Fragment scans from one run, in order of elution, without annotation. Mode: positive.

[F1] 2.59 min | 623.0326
1) m/z 287.948; h 5
2) m/z 289.940; h 5
3) m/z 291.939; h 4
4) m/z 331.954; h 10
5) m/z 351.961; h 6
6) m/z 393.971; h 18
7) m/z 413.977; h 12
8) m/z 415.972; h 14
9) m/z 455.988; h 16
10) m/z 457.982; h 6
11) m/z 475.993; h 19
12) m/z 477.990; h 35
13) m/z 540.006; h 93
14) m/z 541.009; h 10
15) m/z 558.017; h 32
16) m/z 623.033; h 100

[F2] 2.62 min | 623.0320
1) m/z 289.943; h 7
2) m/z 331.952; h 10
3) m/z 333.948; h 4
4) m/z 351.959; h 9
5) m/z 353.954; h 5
6) m/z 393.970; h 18
7) m/z 413.975; h 12
8) m/z 415.971; h 15
9) m/z 455.987; h 20
10) m/z 457.985; h 5
11) m/z 475.995; h 22
12) m/z 477.989; h 38
13) m/z 540.007; h 94
14) m/z 541.010; h 11
15) m/z 558.017; h 33
16) m/z 623.032; h 100

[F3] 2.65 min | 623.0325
1) m/z 289.943; h 6
2) m/z 331.954; h 9
3) m/z 351.960; h 6
4) m/z 373.964; h 4
5) m/z 393.971; h 17
6) m/z 413.976; h 11
7) m/z 415.975; h 13
8) m/z 455.988; h 16
9) m/z 457.984; h 4
10) m/z 475.995; h 17
11) m/z 477.990; h 35
12) m/z 540.006; h 88
13) m/z 541.008; h 9
14) m/z 558.017; h 29
15) m/z 623.031; h 100

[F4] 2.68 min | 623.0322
1) m/z 289.943; h 5
2) m/z 331.955; h 7
3) m/z 351.959; h 6
4) m/z 393.970; h 16
5) m/z 413.975; h 14
6) m/z 415.974; h 11
7) m/z 455.988; h 17
8) m/z 457.984; h 5
9) m/z 475.994; h 18
10) m/z 477.991; h 31
11) m/z 540.006; h 90
12) m/z 541.009; h 8
13) m/z 558.018; h 30
14) m/z 559.020; h 5
15) m/z 623.032; h 100

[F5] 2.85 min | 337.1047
1) m/z 70.066; h 6
2) m/z 84.083; h 4
3) m/z 101.950; h 19
4) m/z 110.071; h 8
5) m/z 119.961; h 13
6) m/z 137.969; h 6
7) m/z 155.982; h 7
8) m/z 179.963; h 16
9) m/z 182.061; h 33
10) m/z 182.948; h 6
11) m/z 197.974; h 44
12) m/z 198.978; h 9
13) m/z 210.056; h 43
14) m/z 215.985; h 48
15) m/z 217.983; h 4
16) m/z 254.044; h 26
17) m/z 258.954; h 5
18) m/z 275.989; h 5
19) m/z 282.076; h 100
20) m/z 283.081; h 13
21) m/z 312.085; h 9
22) m/z 337.106; h 8

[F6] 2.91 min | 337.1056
1) m/z 101.949; h 21
2) m/z 110.071; h 11
3) m/z 119.960; h 9
4) m/z 137.970; h 6
5) m/z 150.050; h 4
6) m/z 179.964; h 15
7) m/z 182.059; h 17
8) m/z 182.950; h 4
9) m/z 186.056; h 9
10) m/z 197.973; h 46
11) m/z 199.975; h 5
12) m/z 208.077; h 5
13) m/z 210.056; h 37
14) m/z 215.984; h 42
15) m/z 254.043; h 19
16) m/z 282.077; h 100
17) m/z 283.076; h 10
18) m/z 312.088; h 7

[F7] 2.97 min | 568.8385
1) m/z 70.066; h 7
2) m/z 115.091; h 7
3) m/z 129.102; h 7
4) m/z 133.062; h 7
5) m/z 192.947; h 7
6) m/z 213.089; h 11
7) m/z 226.121; h 12
8) m/z 230.113; h 100
9) m/z 231.117; h 16
10) m/z 295.148; h 6
11) m/z 339.138; h 5
12) m/z 339.203; h 26
13) m/z 468.239; h 22
14) m/z 469.240; h 9

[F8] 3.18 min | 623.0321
1) m/z 269.936; h 6
2) m/z 287.947; h 4
3) m/z 289.944; h 6
4) m/z 331.954; h 10
5) m/z 333.949; h 4
6) m/z 351.961; h 7
7) m/z 353.953; h 4
8) m/z 393.970; h 21
9) m/z 413.977; h 15
10) m/z 415.972; h 14
11) m/z 455.988; h 19
12) m/z 457.982; h 7
13) m/z 475.993; h 19
14) m/z 477.989; h 39
15) m/z 478.988; h 4
16) m/z 540.006; h 100
17) m/z 541.008; h 12
18) m/z 558.016; h 36
19) m/z 559.022; h 4
20) m/z 623.033; h 89

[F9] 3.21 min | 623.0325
1) m/z 289.944; h 7
2) m/z 331.952; h 11
3) m/z 349.964; h 4
4) m/z 351.959; h 8
5) m/z 353.957; h 5
6) m/z 393.970; h 19
7) m/z 395.966; h 5
8) m/z 413.978; h 12
9) m/z 415.971; h 14
10) m/z 455.986; h 20
11) m/z 457.989; h 4
12) m/z 475.993; h 24
13) m/z 477.989; h 38
14) m/z 478.989; h 4
15) m/z 540.006; h 100
16) m/z 541.009; h 11
17) m/z 558.016; h 39
18) m/z 623.031; h 99

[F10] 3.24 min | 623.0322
1) m/z 287.947; h 4
2) m/z 289.943; h 7
3) m/z 291.939; h 5
4) m/z 329.960; h 4
5) m/z 331.954; h 12
6) m/z 333.951; h 4
7) m/z 351.961; h 7
8) m/z 353.954; h 6
9) m/z 373.964; h 4
10) m/z 393.969; h 21
11) m/z 413.976; h 16
12) m/z 415.972; h 12
13) m/z 455.987; h 19
14) m/z 457.984; h 6
15) m/z 475.993; h 24
16) m/z 477.989; h 40
17) m/z 540.006; h 99
18) m/z 541.009; h 11
19) m/z 558.016; h 36
20) m/z 623.033; h 100

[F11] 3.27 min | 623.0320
1) m/z 289.942; h 6
2) m/z 291.939; h 5
3) m/z 331.954; h 10
4) m/z 333.948; h 4
5) m/z 349.965; h 4
6) m/z 351.960; h 8
7) m/z 353.955; h 4
8) m/z 393.971; h 21
9) m/z 413.976; h 13
10) m/z 415.972; h 14
11) m/z 455.988; h 18
12) m/z 457.984; h 6
13) m/z 475.993; h 23
14) m/z 477.990; h 37
15) m/z 478.989; h 4
16) m/z 540.006; h 100
17) m/z 541.008; h 10
18) m/z 558.017; h 34
19) m/z 623.031; h 93

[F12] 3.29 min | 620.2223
1) m/z 331.954; h 11
2) m/z 351.957; h 5
3) m/z 353.957; h 5
4) m/z 393.970; h 20
5) m/z 413.978; h 14
6) m/z 415.973; h 13
7) m/z 455.988; h 17
8) m/z 457.982; h 6
9) m/z 475.992; h 20
10) m/z 477.988; h 37
11) m/z 478.987; h 4
12) m/z 540.006; h 100
13) m/z 541.012; h 10
14) m/z 558.016; h 33

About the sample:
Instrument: impact HD
Study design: Four human gut bacteria were grown anaerobically for 48 h in diluted BHI medium, some with a mix of reference chemical compounds added. Extracts were analysed by LC-MS/MS to find microbial biotransformation of the compounds. Uninoculated medium controls are included.
Sample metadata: run type: pooled QC
Project: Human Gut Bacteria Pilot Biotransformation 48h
